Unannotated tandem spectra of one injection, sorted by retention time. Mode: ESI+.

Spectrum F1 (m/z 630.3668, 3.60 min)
mz = 215.1193, 86.0581, 243.1158, 257.1323, 338.1949, 197.1031, 211.1239, 136.0473, 225.0996, 167.0609, 356.2097, 159.0654, 316.1486, 360.1970, 432.2197, 143.0908, 275.1478, 58.0717, 549.2236, 200.1229, 390.1610, 180.0799
Abund = 100, 60, 56, 42, 32, 28, 28, 26, 26, 25, 25, 24, 21, 21, 21, 19, 19, 17, 17, 17, 17, 16

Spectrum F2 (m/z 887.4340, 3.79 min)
mz = 572.2164, 643.2571, 501.1773, 573.2239, 644.2634, 626.2772, 479.2225, 477.2541, 229.1406, 279.1574, 608.2822, 216.0898, 233.1122, 507.2141, 388.0882, 262.1581, 314.1369, 502.1848, 121.0493, 612.7963, 620.3344, 639.2812
Abund = 100, 91, 89, 57, 47, 44, 34, 32, 32, 32, 31, 31, 29, 28, 28, 28, 25, 25, 24, 23, 22, 22

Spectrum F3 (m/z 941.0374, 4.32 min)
mz = 523.2711, 229.0925, 115.0479, 457.2178, 161.9834, 187.0784, 645.3475, 354.1407, 446.9886, 622.3906, 203.0786, 937.8642, 101.0829, 188.0860, 333.1596, 339.0264, 403.1793, 893.4202, 238.9307, 937.8216, 361.9954, 780.3875
Abund = 100, 96, 90, 84, 77, 77, 74, 73, 71, 71, 70, 70, 69, 69, 69, 69, 68, 68, 66, 66, 64, 64

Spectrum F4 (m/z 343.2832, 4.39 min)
mz = 240.2126, 95.0508, 84.0415, 137.0829, 214.1130, 163.0480, 240.2541, 226.1979, 258.0893, 243.2216, 98.9510, 85.0660, 221.0988, 229.9993, 224.0382, 105.0012, 97.0630, 241.2154, 129.0715, 254.9973, 109.0661, 129.1257
Abund = 100, 15, 12, 10, 10, 9, 9, 8, 8, 8, 8, 7, 7, 7, 7, 7, 7, 7, 7, 7, 6, 6

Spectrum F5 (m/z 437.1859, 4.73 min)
mz = 437.1844, 303.1058, 84.0455, 184.1828, 308.3257, 395.2158, 339.2097, 184.0506, 223.0959, 178.1085, 319.1287, 379.1702, 327.1228, 227.1138, 278.9517, 246.0514, 134.9865, 304.1127, 380.1580, 322.1260, 382.9967, 112.8954
Abund = 100, 25, 14, 12, 11, 11, 11, 10, 10, 10, 10, 10, 10, 9, 9, 9, 9, 8, 8, 8, 8, 8

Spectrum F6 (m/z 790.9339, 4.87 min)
mz = 358.1606, 437.1854, 341.1346, 202.0617, 147.0498, 184.0524, 259.0818, 438.1894, 359.1523, 342.1360, 212.0832, 372.1777, 429.2011, 86.0571, 415.2009, 788.5441, 605.5458, 453.1544, 606.5421, 130.0190, 490.2900, 213.9587
Abund = 100, 60, 43, 39, 39, 31, 30, 29, 26, 24, 23, 21, 20, 19, 19, 17, 16, 16, 16, 15, 15, 15

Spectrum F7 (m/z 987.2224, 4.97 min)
mz = 358.1616, 574.2599, 471.2489, 359.1651, 516.2976, 494.3159, 468.3079, 212.0828, 540.2985, 437.1989, 472.2529, 495.3219, 533.2684, 471.2928, 303.1842, 360.1663, 198.0723, 233.1275, 617.8165, 136.0419, 148.0555, 157.9873
Abund = 100, 19, 14, 13, 13, 12, 7, 6, 6, 6, 5, 5, 5, 5, 5, 5, 4, 4, 4, 4, 4, 4

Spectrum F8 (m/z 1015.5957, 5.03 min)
mz = 494.3186, 495.3199, 184.0473, 504.2954, 476.3048, 337.2658, 498.3461, 544.2690, 437.1923, 888.9936, 227.1198, 230.0928, 565.8499, 606.3182, 107.0506, 104.0743, 496.3334, 505.3155, 143.9294, 517.9689, 372.3876, 86.0557
Abund = 100, 22, 14, 7, 5, 5, 5, 4, 4, 4, 4, 4, 3, 3, 3, 3, 3, 3, 3, 3, 3, 3

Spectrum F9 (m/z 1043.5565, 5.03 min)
mz = 337.2620, 522.2764, 494.3180, 338.2653, 495.3195, 437.1904, 523.2796, 184.0507, 516.2971, 504.3094, 104.0724, 517.3085, 566.2397, 459.2650, 522.3519, 336.9689, 339.2717, 230.1049, 212.0872, 307.1818, 349.7921, 206.0732
Abund = 100, 67, 35, 29, 20, 16, 16, 11, 10, 9, 8, 8, 7, 7, 6, 6, 5, 5, 5, 5, 5, 5

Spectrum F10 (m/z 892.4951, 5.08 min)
mz = 337.2617, 478.2830, 338.2637, 155.0437, 184.0484, 542.3145, 483.2396, 241.0836, 543.3321, 339.2662, 216.0519, 479.2882, 259.0962, 158.0672, 282.2551, 337.1730, 129.0759, 370.1885, 123.0837, 264.8108, 511.2626, 136.0437
Abund = 100, 46, 22, 11, 11, 10, 10, 10, 10, 8, 8, 8, 8, 7, 7, 7, 6, 6, 6, 6, 6, 6

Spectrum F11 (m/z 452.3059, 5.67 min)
mz = 280.2850, 298.2971, 281.2853, 120.0539, 452.3065, 136.0235, 337.1735, 378.2632, 128.0323, 313.2571, 182.1378, 89.0217, 212.0815, 179.0092, 230.0567, 107.0515, 172.9954, 198.0389, 434.2930, 151.0085, 56.9029, 133.0552
Abund = 100, 29, 27, 8, 7, 6, 6, 5, 5, 5, 5, 5, 5, 5, 5, 5, 5, 5, 5, 5, 4, 4

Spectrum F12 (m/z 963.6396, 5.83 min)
mz = 482.3162, 341.2896, 546.3492, 483.3165, 524.3653, 487.2709, 339.2753, 104.0697, 301.1141, 424.2322, 488.2804, 464.2991, 572.3677, 762.5587, 482.3970, 184.0495, 168.8362, 507.3614, 675.3215, 146.9506, 464.2028, 547.3400
Abund = 100, 25, 23, 23, 18, 17, 16, 14, 13, 13, 12, 12, 12, 11, 11, 11, 11, 11, 11, 10, 10, 10

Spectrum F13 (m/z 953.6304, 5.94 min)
mz = 488.3033, 489.3068, 445.2613, 490.3112, 446.2571, 491.3162, 467.3229, 574.3649, 427.2517, 782.5558, 572.3622, 573.3677, 546.3393, 156.0092, 466.3273, 56.0790, 338.2655, 366.1218, 468.3188, 489.3885, 364.3368, 429.3826
Abund = 100, 28, 12, 6, 5, 4, 4, 4, 4, 4, 4, 4, 4, 3, 3, 3, 3, 3, 3, 3, 3, 3

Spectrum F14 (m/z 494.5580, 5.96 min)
mz = 494.5589, 184.0486, 270.3004, 242.2737, 355.3113, 321.3201, 265.1346, 98.9490, 320.3193, 346.1614, 308.2942, 219.1461, 86.0557, 85.0660, 357.3280, 124.9690, 271.3155, 255.7153, 440.0849, 458.7325, 197.1472, 258.0989
Abund = 100, 26, 10, 9, 8, 7, 7, 6, 6, 6, 6, 6, 6, 6, 6, 6, 5, 5, 5, 5, 5, 5

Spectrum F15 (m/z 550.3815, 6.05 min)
mz = 184.0499, 219.1519, 548.4637, 270.2643, 104.0724, 107.0135, 185.0511, 161.1064, 270.2953, 532.3623, 367.2567, 550.3754, 271.2700, 271.2892, 119.0276, 509.1072, 150.0813, 151.0425, 86.0582, 203.1183, 304.2165, 294.3085
Abund = 100, 49, 37, 37, 20, 15, 13, 13, 13, 11, 10, 10, 10, 9, 8, 8, 7, 7, 7, 7, 7, 7

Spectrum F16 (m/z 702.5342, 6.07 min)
mz = 184.0501, 337.2605, 339.2736, 133.0546, 503.2991, 97.0636, 185.0521, 95.0475, 177.0868, 338.2670, 563.5273, 124.9686, 364.2467, 340.2817, 293.9709, 150.0253, 702.5403, 246.2196, 167.9049, 89.0222, 264.2546, 699.4007
Abund = 100, 18, 14, 12, 12, 8, 8, 8, 8, 7, 6, 6, 6, 6, 6, 5, 5, 5, 5, 5, 5, 4

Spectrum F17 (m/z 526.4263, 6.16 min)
mz = 523.5969, 133.0584, 184.0506, 327.1910, 89.0212, 524.6012, 283.1597, 177.0875, 341.2920, 134.0528, 311.2832, 339.2761, 154.9878, 271.3104, 286.2879, 275.1892, 339.3233, 283.2414, 522.5951, 342.7303, 85.0660, 151.0690
Abund = 100, 88, 71, 54, 48, 45, 23, 22, 21, 20, 18, 16, 15, 15, 15, 14, 14, 14, 14, 14, 14, 13

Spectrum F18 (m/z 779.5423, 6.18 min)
mz = 401.2573, 184.0501, 402.2611, 427.2737, 377.2575, 389.2943, 361.2604, 721.4678, 185.0556, 428.2787, 403.2639, 146.9544, 599.5061, 603.5411, 387.2792, 722.4783, 337.2631, 597.4750, 592.5352, 723.4991, 476.8074, 340.2746
Abund = 100, 60, 34, 31, 15, 10, 9, 8, 7, 7, 6, 6, 5, 5, 5, 5, 5, 5, 4, 4, 4, 4

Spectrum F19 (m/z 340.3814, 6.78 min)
mz = 340.3801, 324.3201, 112.0792, 145.0767, 240.0816, 168.0571, 267.1098, 167.0379, 176.0949, 296.1358, 114.0583, 97.0337, 131.0535, 144.1107, 146.1300, 325.3131, 338.3356, 183.0970, 207.1220, 322.9580, 306.3426, 293.0686
Abund = 100, 26, 15, 14, 14, 13, 13, 12, 12, 12, 11, 11, 10, 10, 9, 9, 9, 8, 8, 8, 8, 8

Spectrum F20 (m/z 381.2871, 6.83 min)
mz = 109.0665, 80.0893, 186.1985, 242.2861, 324.3170, 138.0321, 175.9525, 355.1555, 113.0624, 128.0614, 188.9925, 283.2549, 215.0975, 244.0906, 352.4146, 144.9952, 324.1309, 295.1552, 129.1325, 253.0929, 157.0939, 254.1219
Abund = 100, 61, 51, 45, 42, 39, 36, 34, 33, 33, 33, 33, 31, 31, 31, 30, 29, 28, 27, 27, 26, 26

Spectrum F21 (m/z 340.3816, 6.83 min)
mz = 340.3811, 86.0225, 138.0111, 282.1852, 96.0411, 137.0760, 306.2243, 133.0712, 338.3284, 288.2556, 159.0663, 86.0410, 222.1644, 86.8787, 135.0696, 137.0294, 271.2228, 291.1488, 322.3116, 297.1361, 296.3142, 321.2168
Abund = 100, 11, 11, 11, 11, 10, 10, 9, 9, 9, 9, 8, 8, 7, 7, 7, 7, 7, 7, 6, 6, 6

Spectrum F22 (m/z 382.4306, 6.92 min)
mz = 382.4333, 141.0270, 365.1806, 315.2064, 171.0685, 326.1642, 219.8653, 324.3070, 130.1267, 244.1252, 366.9112, 324.3356, 155.1118, 199.0842, 129.0673, 164.0834, 331.2029, 338.2737, 191.1528, 270.3074, 295.1490, 294.1252
Abund = 100, 13, 13, 13, 13, 13, 12, 12, 11, 11, 11, 10, 10, 9, 9, 9, 9, 9, 8, 7, 7, 7

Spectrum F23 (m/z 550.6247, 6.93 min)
mz = 550.6234, 270.2996, 284.2837, 137.0879, 225.0546, 547.5122, 282.3228, 471.3587, 534.5671, 119.0735, 385.2691, 163.0789, 309.2649, 439.2165, 278.2754, 298.3238, 548.4400, 252.2465, 344.8836, 389.3851, 535.5906, 296.3080
Abund = 100, 8, 7, 6, 6, 6, 5, 5, 5, 5, 5, 5, 5, 5, 4, 4, 4, 4, 4, 4, 4, 4

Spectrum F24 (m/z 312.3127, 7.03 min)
mz = 312.3126, 81.0283, 106.0368, 135.0467, 107.0528, 161.1067, 242.2586, 104.9991, 163.0939, 138.0720, 243.0824, 270.1633, 310.2700, 82.0394, 254.1380, 190.0739, 187.0543, 189.0966, 256.1291, 183.0783, 230.1189, 97.0671
Abund = 100, 16, 14, 14, 13, 12, 12, 12, 11, 11, 11, 11, 11, 11, 11, 10, 10, 10, 10, 9, 9, 9

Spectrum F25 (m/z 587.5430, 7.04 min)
mz = 587.5466, 585.4669, 527.3279, 101.0271, 221.1493, 227.0781, 470.4609, 385.7683, 550.5814, 213.1427, 211.0897, 199.0448, 585.5251, 299.2431, 179.0519, 219.1846, 280.2552, 543.3193, 200.1290, 311.2969, 544.3531, 195.9517
Abund = 100, 24, 22, 15, 14, 13, 13, 12, 11, 11, 11, 11, 11, 10, 10, 10, 10, 10, 10, 10, 10, 9

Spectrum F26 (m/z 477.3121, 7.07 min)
mz = 256.2420, 171.0398, 365.1786, 477.3136, 251.0269, 291.1009, 284.2792, 228.2087, 363.1507, 135.0155, 307.0973, 125.0269, 153.0289, 417.2859, 167.0173, 91.0160, 113.0666, 102.0570, 187.0975, 256.2815, 422.2244, 270.3002
Abund = 100, 79, 79, 71, 55, 48, 47, 38, 37, 36, 33, 32, 30, 29, 28, 27, 27, 26, 26, 26, 25, 24

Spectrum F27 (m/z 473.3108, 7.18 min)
mz = 361.1817, 305.1175, 249.0483, 306.1210, 362.1842, 418.2466, 473.3084, 417.2495, 171.0445, 202.1362, 363.1880, 404.0379, 211.1066, 251.0126, 455.3365, 281.2140, 119.0232, 227.9834, 250.0590, 429.2506, 471.3197, 91.0349
Abund = 100, 86, 39, 20, 16, 12, 11, 9, 8, 7, 7, 6, 6, 6, 6, 6, 6, 6, 6, 6, 6, 5

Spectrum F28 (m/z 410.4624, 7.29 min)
mz = 410.4619, 158.9334, 214.2331, 118.0318, 186.1930, 180.1655, 239.0907, 158.1648, 243.2650, 199.0922, 212.7710, 275.1495, 235.1170, 243.8421, 272.1567, 268.2840, 109.0661, 184.8660, 85.0605, 186.2256, 407.7309, 408.2427
Abund = 100, 6, 6, 6, 6, 5, 5, 5, 5, 5, 5, 5, 5, 5, 4, 4, 4, 4, 4, 4, 4, 4

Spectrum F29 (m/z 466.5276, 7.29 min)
mz = 466.5273, 242.2696, 243.2645, 242.2329, 405.2419, 167.0636, 87.0085, 214.2338, 464.2218, 253.0834, 464.5301, 144.8396, 97.0689, 109.0661, 167.0302, 334.2992, 243.2402, 427.2023, 464.3788, 283.2215, 377.9943, 164.0219
Abund = 100, 6, 2, 2, 2, 2, 1, 1, 1, 1, 1, 1, 1, 1, 1, 1, 1, 1, 1, 1, 1, 1

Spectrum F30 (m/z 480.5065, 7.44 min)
mz = 480.5067, 258.2670, 228.2119, 111.0460, 478.5328, 256.2505, 339.2723, 118.0449, 102.0531, 254.2775, 149.1064, 157.0343, 427.3425, 462.5134, 155.1315, 285.0919, 467.4948, 382.4022, 286.3050, 440.7406, 241.8936, 389.9852
Abund = 100, 10, 9, 9, 8, 8, 8, 8, 7, 7, 7, 7, 6, 6, 6, 6, 6, 6, 6, 6, 6, 6

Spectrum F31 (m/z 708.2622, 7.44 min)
mz = 667.2355, 668.2407, 669.2388, 663.4503, 708.2623, 184.0515, 607.3845, 670.2343, 664.4500, 685.2566, 706.5411, 261.1264, 185.0593, 383.0945, 671.2427, 563.5344, 670.1255, 686.2751, 291.2136, 668.3667, 323.2371, 151.9263
Abund = 100, 85, 82, 80, 71, 61, 49, 47, 33, 25, 25, 23, 19, 19, 19, 18, 17, 16, 16, 16, 15, 15

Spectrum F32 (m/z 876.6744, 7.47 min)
mz = 184.0497, 534.5182, 603.5295, 185.0496, 146.9531, 86.0578, 809.5717, 264.2510, 604.5414, 507.2343, 816.6008, 757.5482, 858.6371, 822.6276, 535.5227, 504.5099, 193.0759, 626.5089, 283.9914, 403.1874, 820.4908, 403.7025
Abund = 100, 20, 18, 16, 13, 12, 12, 11, 9, 9, 8, 8, 8, 7, 7, 7, 7, 7, 7, 6, 6, 6

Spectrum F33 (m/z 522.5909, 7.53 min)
mz = 522.5906, 184.0490, 350.3656, 339.2730, 468.9011, 368.0082, 416.1641, 474.0507, 196.9576, 236.2068, 473.3022, 520.6602, 161.8697, 230.9532, 302.0881, 428.1563, 266.2575, 270.2976, 404.4102, 111.0459, 255.9222, 238.9802
Abund = 100, 11, 10, 5, 3, 3, 3, 3, 3, 3, 3, 3, 3, 3, 3, 3, 3, 3, 3, 3, 3, 2

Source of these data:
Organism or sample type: Homo sapiens
MS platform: maXis
Material: sputum
Method: C18 reversed-phase, positive ESI, maXis qTOF
Dataset: Cross Sectional CF Sputum Samples
